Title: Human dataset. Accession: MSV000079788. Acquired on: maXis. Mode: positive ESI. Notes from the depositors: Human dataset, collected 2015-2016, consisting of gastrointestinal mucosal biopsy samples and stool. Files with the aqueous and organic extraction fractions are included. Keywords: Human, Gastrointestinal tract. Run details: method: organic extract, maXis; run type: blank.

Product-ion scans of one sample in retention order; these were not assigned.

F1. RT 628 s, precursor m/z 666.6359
#mass|rel_int
97.0305|14
126.0536|10
213.0113|10
240.9545|12
260.8051|10
264.2689|14
269.2444|10
282.2781|23
283.2751|9
285.9411|9
300.2880|41
301.2885|10
318.3023|27
328.8590|12
351.9557|13
371.7810|10
374.7035|10
387.4149|10
413.9672|12
498.4247|11
539.9917|11
558.0112|20
571.3932|12
593.1448|14
622.0270|100
622.1218|12
623.0279|30
662.7141|11

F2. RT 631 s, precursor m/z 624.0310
#mass|rel_int
393.9707|5
475.9930|4
477.9882|6
540.0052|13
558.0153|5
622.0289|100
624.0328|3

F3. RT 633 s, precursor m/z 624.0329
#mass|rel_int
393.9689|4
455.9836|3
475.9925|4
477.9876|5
540.0039|13
558.0132|4
622.0284|100

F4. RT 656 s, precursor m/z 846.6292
#mass|rel_int
98.1054|5
105.0687|5
124.9985|8
139.1136|5
164.1552|6
184.0740|100
185.0756|11
204.1031|5
266.2631|5
300.3010|4
308.2935|5
339.3054|5
369.3316|4
446.9670|6
459.4717|4
473.1516|4
476.6539|5
477.3203|8
493.2062|5
558.7631|5
615.4808|4
661.5248|4
661.6169|42
662.6214|22
662.7047|5
663.6149|6
664.6075|4
703.6705|6

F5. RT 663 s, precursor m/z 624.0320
#mass|rel_int
393.9694|5
475.9923|3
477.9878|6
540.0045|12
558.0146|5
622.0281|100
624.0301|3

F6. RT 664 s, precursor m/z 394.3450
#mass|rel_int
98.9747|9
106.0747|9
111.0765|9
132.9916|9
134.0994|24
140.0117|8
140.0753|10
141.9637|11
146.9977|10
153.0193|9
157.0164|10
158.9909|11
160.9797|9
170.9946|13
172.9898|10
174.9877|10
184.9839|15
201.0231|9
208.9862|9
226.0991|9
230.8918|11
237.8896|9
238.1026|9
257.1059|11
269.1074|9
300.7979|8
333.1843|9
394.3459|100

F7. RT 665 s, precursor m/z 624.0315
#mass|rel_int
393.9696|4
413.9762|3
475.9923|4
477.9897|5
540.0051|15
558.0165|5
622.0287|100

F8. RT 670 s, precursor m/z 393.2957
#mass|rel_int
92.9391|4
98.9718|4
121.0282|7
135.0989|5
137.0615|3
149.0232|100
149.0560|5
150.0246|11
151.0245|3
153.0194|3
154.0110|4
160.9680|3
167.0347|4
170.9921|6
174.9886|6
184.9857|3
185.0063|10
189.0077|4
191.1123|6
215.1024|4
229.1552|4
235.9058|4
259.2377|4
309.2058|4
345.2324|3
346.1823|7
349.1976|5
391.2823|4

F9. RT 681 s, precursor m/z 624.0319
#mass|rel_int
393.9692|5
475.9917|3
477.9884|6
540.0052|15
558.0142|4
622.0287|100

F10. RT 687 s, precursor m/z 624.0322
#mass|rel_int
393.9702|3
455.9870|3
475.9936|3
477.9894|5
540.0046|13
558.0159|5
622.0289|100

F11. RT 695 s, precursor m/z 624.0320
#mass|rel_int
331.9526|3
393.9690|4
415.9711|3
455.9861|4
475.9914|5
477.9878|7
540.0038|16
558.0157|6
622.0281|100

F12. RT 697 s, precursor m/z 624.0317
#mass|rel_int
393.9688|4
455.9854|3
475.9920|4
477.9880|7
540.0052|13
558.0148|6
622.0278|100

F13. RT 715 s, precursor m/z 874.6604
#mass|rel_int
95.0871|6
112.1255|5
123.1147|6
133.1053|6
135.1172|6
141.1679|6
155.0057|6
165.1617|5
184.0746|32
202.9377|7
248.2375|6
265.2543|14
266.2578|5
275.2820|5
322.2819|5
339.2872|14
340.2920|8
352.2840|6
405.3773|5
425.3993|5
425.4427|6
426.4011|11
505.3631|7
687.6332|12
688.6389|10
689.6475|100
690.6494|44
691.6600|8

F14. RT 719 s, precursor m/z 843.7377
#mass|rel_int
104.1092|7
109.0974|9
125.0015|8
141.1656|6
162.9781|7
184.0744|100
185.0742|15
206.0102|6
223.0270|5
265.2477|7
301.1317|5
323.3304|8
332.2555|6
350.1354|7
352.3110|6
393.3134|7
588.1161|6
594.6177|5
656.5730|6
657.5902|8
659.5891|14
660.6030|8
661.6138|32
662.6213|22
663.6326|6
668.0063|6
703.6592|7
843.7392|7

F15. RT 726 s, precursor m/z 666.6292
#mass|rel_int
95.0817|9
124.0859|9
128.1102|9
142.1335|10
143.0259|11
162.0771|14
246.0837|9
270.2773|16
274.9316|14
279.0703|11
282.1203|11
282.2758|52
300.2859|78
301.2893|21
302.3012|10
303.2835|9
308.1039|9
313.1769|9
381.0138|9
391.3062|10
434.7444|9
495.2494|9
514.2238|9
539.9976|15
622.0248|100
623.0206|16
663.4728|11
666.6302|20

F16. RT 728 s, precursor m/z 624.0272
#mass|rel_int
393.9656|4
455.9833|3
475.9883|3
477.9842|6
540.0005|14
558.0109|5
622.0236|100

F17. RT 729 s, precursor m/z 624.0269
#mass|rel_int
393.9664|4
475.9891|4
477.9834|6
539.9999|14
558.0097|5
622.0226|100

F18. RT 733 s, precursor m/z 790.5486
#mass|rel_int
58.0416|12
95.0831|22
99.0776|11
109.0129|11
109.1022|11
142.0236|12
151.1462|10
184.0723|42
197.9214|10
205.1053|14
267.2642|14
267.3072|13
306.2799|11
339.2860|14
341.3028|17
352.2680|10
370.2259|10
383.3013|17
458.2314|11
571.3719|10
603.5255|12
604.5352|10
605.5397|100
606.5424|32
607.5402|13
654.5490|11
690.4753|11
787.5942|11

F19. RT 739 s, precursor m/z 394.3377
#mass|rel_int
106.0623|1
109.0972|1
115.9617|1
117.9550|1
128.9873|1
133.0833|1
134.0927|13
135.1002|2
144.1339|1
149.0021|1
153.0373|1
159.0176|1
163.0698|1
167.0435|1
170.9902|2
172.9900|1
174.9864|1
199.0232|1
209.0741|1
246.2237|1
254.9839|1
281.2085|1
282.2199|2
322.2458|4
323.2529|6
324.2538|1
338.2731|1
394.3382|100

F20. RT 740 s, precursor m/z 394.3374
#mass|rel_int
103.1307|1
115.9599|1
119.0693|1
121.1585|1
125.9667|1
126.9684|1
134.0933|18
135.0958|2
137.0586|1
149.0197|1
168.9963|1
170.0972|1
174.9841|1
185.0105|1
199.0005|1
245.9240|1
268.0593|1
313.1967|1
322.2441|2
323.2503|7
324.2573|4
332.1730|1
334.6957|1
349.2328|1
353.1217|1
355.2391|1
360.3828|1
394.3376|100

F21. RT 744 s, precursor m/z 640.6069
#mass|rel_int
93.0713|13
97.0969|14
149.1304|16
163.1482|12
199.1378|11
211.2436|12
230.8354|12
245.2168|12
254.2712|13
255.2787|14
264.2607|22
270.2723|18
281.2585|12
282.2722|88
283.2805|12
294.9627|12
295.1607|13
297.0968|12
300.2841|100
301.2839|49
305.0676|14
319.2197|12
324.1288|13
351.2116|11
379.2301|13
384.7194|12
468.2122|13
640.6035|24

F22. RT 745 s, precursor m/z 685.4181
#mass|rel_int
95.0860|12
157.1888|11
169.0893|12
177.1124|13
184.0691|11
186.0800|11
201.1654|12
204.1082|11
209.9944|13
255.0596|14
262.2428|11
265.2450|11
271.1631|14
280.2534|22
293.2855|11
297.0626|11
298.2560|11
310.9983|11
316.2768|31
345.1289|18
387.1014|12
406.8468|14
498.3029|13
586.7781|12
641.4979|12
683.2586|16
683.4155|21
685.4191|100

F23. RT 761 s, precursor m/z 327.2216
#mass|rel_int
98.9606|9
111.0781|9
124.0822|8
130.0048|10
141.0713|8
148.0793|9
149.1253|9
162.0960|8
168.0695|11
169.1019|7
172.1658|8
186.2152|8
210.8880|8
212.8671|10
215.8804|9
217.8855|12
230.8678|8
232.8537|8
233.8892|8
247.0438|10
248.0258|8
252.1469|9
256.8846|8
280.1689|8
301.1254|11
325.1454|8
325.2055|8
327.2208|100

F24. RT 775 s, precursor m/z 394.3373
#mass|rel_int
90.9737|9
100.9660|8
128.9600|8
134.0915|17
135.1037|8
135.9669|8
149.0237|8
159.9724|8
162.9427|9
163.1426|8
164.0781|9
167.0303|8
186.9976|8
199.0172|10
206.1066|8
215.0656|8
229.1593|9
255.1009|8
257.0826|8
275.1547|8
281.1052|10
283.2054|9
297.9300|9
322.2451|9
335.1685|9
337.1730|10
349.2195|8
394.3353|100

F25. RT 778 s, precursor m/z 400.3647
#mass|rel_int
107.0929|8
117.9614|14
128.9611|6
130.1331|6
157.1110|6
176.0793|8
200.0142|6
200.8360|7
203.0166|7
231.1536|6
264.8940|7
270.0043|7
283.2612|6
283.9508|6
294.1670|6
305.2858|6
309.1811|7
312.1312|6
355.9571|7
370.3124|6
380.2111|7
384.3313|9
385.3291|7
386.3439|7
393.9850|6
394.0127|6
397.4886|6
400.3661|100

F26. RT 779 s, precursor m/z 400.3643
#mass|rel_int
117.9602|19
119.9548|11
130.0155|12
141.0190|14
163.0872|12
172.1428|12
175.0184|11
184.0658|15
184.8946|12
189.9481|13
211.1089|16
218.1680|11
232.1435|12
246.1972|14
257.0850|12
265.9732|13
282.1245|12
306.9838|12
309.1904|14
338.0140|22
340.1077|13
373.9704|11
384.3513|13
385.3352|13
388.3758|13
398.2470|12
398.3541|11
400.3642|100

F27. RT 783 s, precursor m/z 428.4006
#mass|rel_int
90.9993|12
174.0975|6
186.9964|7
199.0050|10
215.1438|9
219.1421|7
231.1645|9
234.1298|10
245.1828|9
247.1757|7
255.0696|10
257.1660|9
260.1360|7
271.1771|7
291.1394|7
303.0728|12
311.3005|9
339.2412|10
340.1351|7
343.2437|12
353.2630|7
357.9637|9
369.1368|7
412.2867|8
413.3650|7
425.3611|8
426.3767|9
428.3999|100

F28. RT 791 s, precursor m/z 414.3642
#mass|rel_int
116.0504|6
118.0440|7
145.0092|7
163.9729|10
171.0735|6
176.0516|8
190.9060|7
207.1136|5
214.7580|6
245.1654|6
258.1785|8
259.0672|7
286.2089|8
290.6922|10
299.1270|6
299.1820|7
313.1211|5
318.1251|7
323.1795|6
327.1366|8
338.2489|7
345.1125|11
367.2092|7
397.2597|11
398.1516|8
398.3355|8
399.3461|7
414.3652|100

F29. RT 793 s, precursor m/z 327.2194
#mass|rel_int
98.9799|8
102.9545|10
125.0614|11
129.0721|10
184.1991|8
186.2158|21
187.2221|9
194.8680|9
197.8679|10
198.0273|9
201.0852|9
202.0899|11
202.1210|11
205.8514|10
208.0762|8
210.8784|11
215.8909|10
221.8686|8
225.1553|13
227.0983|9
233.8971|8
246.8896|11
256.2542|10
261.1478|10
268.1714|9
271.1549|13
325.2044|28
327.2176|100

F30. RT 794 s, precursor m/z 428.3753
#mass|rel_int
76.0506|12
90.9732|10
101.0673|9
133.0980|10
158.9570|8
165.0851|14
170.0278|10
197.0941|11
200.0268|10
209.0781|9
229.1398|9
232.0314|10
233.0590|10
247.7493|9
258.1722|10
259.0833|10
276.0506|8
313.2404|9
315.1748|9
327.2070|9
344.2079|8
358.2327|9
381.2830|12
385.1499|12
390.2458|10
426.2975|11
426.3543|16
428.3760|100

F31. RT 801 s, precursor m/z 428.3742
#mass|rel_int
126.8770|6
132.9783|6
139.1034|7
158.9581|5
166.1565|8
167.1393|8
168.0296|7
184.8790|5
185.8776|5
195.0977|6
205.1157|5
209.0775|6
257.0994|6
265.1098|7
286.1474|7
286.2045|6
293.1500|5
293.1942|6
313.2007|5
325.2039|6
327.2179|7
342.1704|8
343.2044|5
372.2065|6
378.4373|6
385.1410|6
399.2053|5
428.3747|100

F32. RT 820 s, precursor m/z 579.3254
#mass|rel_int
107.9626|8
140.0701|9
158.9634|16
176.0584|10
184.0599|9
216.0926|9
218.0724|10
234.9848|10
253.1641|11
315.1190|8
327.0794|10
327.2088|17
328.2272|10
335.1015|8
344.1900|17
345.1884|9
345.2160|9
357.0867|11
357.1280|9
367.1633|13
371.1930|9
378.1490|10
411.0815|10
486.1372|7
507.4331|10
576.1906|8
577.6182|8
579.3240|100

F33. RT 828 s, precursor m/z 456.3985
#mass|rel_int
101.0661|6
121.0184|8
127.0528|7
158.9610|9
172.9673|9
173.9280|8
176.0553|6
177.1515|5
184.8773|8
217.0690|6
245.0381|7
255.0438|6
262.0645|7
273.0797|7
300.2174|9
311.1154|7
335.8505|5
343.2063|8
376.4336|7
381.1883|10
387.2430|6
417.1791|10
417.2174|7
438.4052|7
440.2968|6
451.9008|7
453.3894|7
456.4013|100

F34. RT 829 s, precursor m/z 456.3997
#mass|rel_int
118.0649|9
145.0536|6
153.8692|8
161.1204|6
184.8787|8
184.9692|8
198.0389|8
220.9283|7
245.1045|10
246.9460|7
248.1313|6
281.0567|8
289.0506|7
299.1816|5
319.2067|7
321.2325|12
326.2018|5
343.2014|16
372.1380|7
400.3383|6
415.0150|7
442.3797|7
453.4147|7
453.9778|6
454.2719|13
454.3548|8
454.3930|10
456.3986|100

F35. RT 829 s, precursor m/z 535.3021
#mass|rel_int
156.0615|8
162.9904|10
184.0593|7
214.0688|10
229.0468|8
254.9216|12
261.0941|10
284.8055|9
299.1128|9
301.1860|10
302.8199|7
309.7950|10
336.7800|7
341.1459|8
354.9643|9
363.7839|8
381.2037|8
425.1183|7
453.7788|9
463.2966|7
499.9502|15
529.7144|10
531.3626|8
531.6559|8
532.4262|8
533.2337|7
533.4592|8
535.2996|100

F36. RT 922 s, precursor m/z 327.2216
#mass|rel_int
115.9582|10
141.9490|12
152.0578|10
158.9592|19
168.0030|10
186.2162|11
190.8941|11
194.8638|10
202.8538|28
206.8552|10
215.8844|17
217.8753|18
219.8525|11
220.8617|19
228.9218|10
230.8592|13
230.8674|10
232.8596|11
233.8933|28
234.8948|10
243.8774|21
251.9141|11
253.9088|11
257.8899|11
265.0446|11
279.8970|10
325.2173|19
327.2200|100

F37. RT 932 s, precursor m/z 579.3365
#mass|rel_int
126.0293|10
197.1464|12
244.1669|10
281.0497|6
313.0783|7
326.6940|12
327.2188|8
341.1793|11
345.1783|8
373.2132|8
374.1623|8
374.2161|8
394.1234|12
396.6926|6
406.2273|10
421.2595|9
445.2445|14
454.5006|14
493.2421|5
494.2451|5
522.2498|9
576.3261|6
577.2137|9
577.3618|7
579.3386|100

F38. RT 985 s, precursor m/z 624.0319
#mass|rel_int
393.9677|3
455.9855|3
477.9879|5
540.0049|12
558.0140|4
622.0289|100

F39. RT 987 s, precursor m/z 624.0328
#mass|rel_int
477.9867|5
540.0041|12
558.0150|4
622.0290|100

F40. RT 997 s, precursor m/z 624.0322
#mass|rel_int
393.9695|4
475.9918|3
477.9872|6
540.0036|13
558.0154|4
622.0284|100

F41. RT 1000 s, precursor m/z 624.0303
#mass|rel_int
393.9689|4
475.9918|3
477.9871|6
540.0044|14
558.0136|5
622.0280|100

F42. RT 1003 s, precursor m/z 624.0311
#mass|rel_int
393.9687|3
455.9859|3
475.9918|3
477.9875|5
540.0043|13
558.0137|4
622.0286|100

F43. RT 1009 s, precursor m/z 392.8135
#mass|rel_int
138.9854|33
247.9337|39
271.9281|39
286.9898|32
287.8694|34
288.9774|33
297.9832|31
307.0694|35
309.1429|41
313.9416|31
327.1628|45
329.1737|100
331.9580|35
335.0509|38
347.1966|39

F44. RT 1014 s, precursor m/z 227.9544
#mass|rel_int
96.9581|17
97.9686|31
97.9885|18
98.9750|14
100.9306|67
101.9357|15
106.9381|12
116.9273|11
117.9345|47
118.9411|72
118.9631|15
119.9446|12
124.9645|20
128.9391|31
135.9438|24
141.9596|19
142.9696|12
145.9279|100
145.9547|13
159.9662|21
163.9383|74
167.9319|11
169.0176|12
181.9472|27
185.9277|14
203.9048|12
204.9592|11
217.8510|16

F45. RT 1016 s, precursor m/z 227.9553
#mass|rel_int
96.9600|24
97.9680|37
98.9864|14
100.9306|51
101.9377|19
105.9373|16
114.9731|15
115.9606|11
117.9325|60
118.9441|39
119.9407|11
124.9623|18
128.9369|48
129.9486|14
135.0532|11
135.9458|16
136.9528|16
137.9632|11
141.9612|22
143.9407|11
144.9633|15
145.9284|100
152.9688|13
163.9393|38
181.9525|11
184.1120|12
186.0564|11
195.8398|11

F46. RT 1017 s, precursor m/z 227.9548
#mass|rel_int
96.9634|18
97.9675|35
97.9892|8
98.9376|7
100.9300|38
101.9373|9
113.9622|11
115.9638|7
116.9273|9
118.9410|24
120.9600|7
128.9382|29
135.9441|11
141.9563|9
144.9429|8
145.9292|100
145.9545|10
161.9374|7
163.9397|33
163.9750|8
170.9171|7
180.9002|7
180.9189|9
181.9547|9
184.9260|9
189.8607|7
190.8739|9
219.9921|8
